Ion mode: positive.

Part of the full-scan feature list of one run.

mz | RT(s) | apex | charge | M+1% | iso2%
520.469 | 1018 | 9.4e1 | - | - | -
473.372 | 1018 | 9.2e1 | - | - | -
697.582 | 1018 | 7.1e1 | - | - | -
502.417 | 1018 | 6.2e1 | - | - | -
514.436 | 1018 | 5.2e1 | - | - | -
402.290 | 1018 | 5.2e1 | - | - | -
602.544 | 1018 | 1.1e2 | - | - | -
459.351 | 1018 | 8.9e1 | - | - | -
413.273 | 1018 | 8.9e1 | - | - | -
407.333 | 1018 | 5.0e1 | - | - | -
503.349 | 1018 | 4.9e1 | - | - | -
406.335 | 1018 | 4.7e1 | - | - | -
291.257 | 1018 | 4.3e1 | - | - | -
425.226 | 1018 | 3.6e1 | - | - | -
646.615 | 1019 | 1.0e2 | - | - | -
539.520 | 1019 | 9.9e1 | - | - | -
554.566 | 1019 | 9.3e1 | - | - | -
448.375 | 1019 | 7.4e1 | - | - | -
399.303 | 1019 | 5.6e1 | - | - | -
512.520 | 1019 | 5.2e1 | - | - | -
833.250 | 1019 | 4.9e1 | - | - | -
420.356 | 1019 | 4.2e1 | - | - | -
522.495 | 1019 | 1.1e2 | - | - | -
558.492 | 1019 | 9.0e1 | - | - | -
449.378 | 1019 | 7.9e1 | - | - | -
716.570 | 1019 | 6.1e1 | - | - | -
471.374 | 1019 | 5.6e1 | - | - | -
811.464 | 1019 | 4.8e1 | - | - | -
434.365 | 1019 | 4.3e1 | - | - | -
613.529 | 1020 | 9.6e1 | - | - | -
770.641 | 1020 | 4.4e1 | - | - | -
523.481 | 1020 | 1.1e2 | - | - | -
687.593 | 1020 | 7.7e1 | - | - | -
663.493 | 1020 | 7.2e1 | - | - | -
433.359 | 1020 | 5.2e1 | - | - | -
678.691 | 1020 | 4.9e1 | - | - | -
575.528 | 1021 | 7.9e1 | - | - | -
610.626 | 1021 | 7.8e1 | - | - | -
392.302 | 1021 | 7.4e1 | - | - | -
402.299 | 1021 | 4.8e1 | - | - | -
834.248 | 1021 | 4.4e1 | - | - | -
716.240 | 1021 | 7.1e1 | - | - | -
667.573 | 1021 | 6.0e1 | - | - | -
490.433 | 1021 | 5.7e1 | - | - | -
395.335 | 1021 | 5.0e1 | - | - | -
582.483 | 1021 | 4.8e1 | - | - | -
398.372 | 1021 | 4.0e1 | - | - | -
718.243 | 1022 | 4.1e1 | - | - | -
182.193 | 1022 | 3.6e1 | - | - | -
481.438 | 1022 | 1.1e2 | - | - | -
437.378 | 1022 | 1.0e2 | - | - | -
453.409 | 1022 | 7.7e1 | - | - | -
713.601 | 1022 | 7.6e1 | - | - | -
704.687 | 1022 | 6.5e1 | - | - | -
920.728 | 1022 | 5.8e1 | 1 | 80 | -
355.295 | 1022 | 4.2e1 | - | - | -
801.647 | 1022 | 4.0e1 | - | - | -
605.561 | 1023 | 1.1e2 | - | - | -
657.566 | 1023 | 9.5e1 | - | - | -
555.459 | 1023 | 7.9e1 | - | - | -
660.517 | 1023 | 7.5e1 | - | - | -
516.436 | 1023 | 7.5e1 | - | - | -
525.417 | 1023 | 6.6e1 | - | - | -
747.580 | 1023 | 6.5e1 | - | - | -
511.496 | 1023 | 6.4e1 | - | - | -
724.635 | 1023 | 6.2e1 | - | - | -
498.501 | 1023 | 6.1e1 | - | - | -
384.351 | 1023 | 5.3e1 | - | - | -
692.709 | 1023 | 5.1e1 | - | - | -
556.589 | 1023 | 3.7e1 | - | - | -
510.488 | 1023 | 1.1e2 | - | - | -
495.455 | 1023 | 1.1e2 | - | - | -
613.517 | 1023 | 1.1e2 | - | - | -
650.639 | 1023 | 1.0e2 | - | - | -
321.316 | 1023 | 1.0e2 | - | - | -
664.653 | 1023 | 9.4e1 | - | - | -
540.546 | 1023 | 8.7e1 | - | - | -
641.542 | 1023 | 8.4e1 | - | - | -
593.583 | 1023 | 7.8e1 | - | - | -
671.567 | 1023 | 7.7e1 | - | - | -
407.336 | 1023 | 7.5e1 | - | - | -
406.330 | 1023 | 6.5e1 | - | - | -
728.599 | 1023 | 6.3e1 | - | - | -
433.348 | 1023 | 6.3e1 | - | - | -
688.532 | 1023 | 6.1e1 | - | - | -
832.256 | 1023 | 5.6e1 | - | - | -
395.343 | 1023 | 5.6e1 | - | - | -
717.564 | 1023 | 5.6e1 | - | - | -
674.493 | 1023 | 4.9e1 | - | - | -
702.703 | 1023 | 4.2e1 | - | - | -
251.185 | 1023 | 3.9e1 | - | - | -
389.286 | 1023 | 3.6e1 | - | - | -
465.404 | 1024 | 1.1e2 | - | - | -
464.410 | 1024 | 1.0e2 | - | - | -
546.486 | 1024 | 1.0e2 | - | - | -
645.552 | 1024 | 9.6e1 | - | - | -
478.424 | 1024 | 9.6e1 | - | - | -
674.655 | 1024 | 6.9e1 | - | - | -
697.572 | 1024 | 6.9e1 | - | - | -
354.290 | 1024 | 6.7e1 | - | - | -
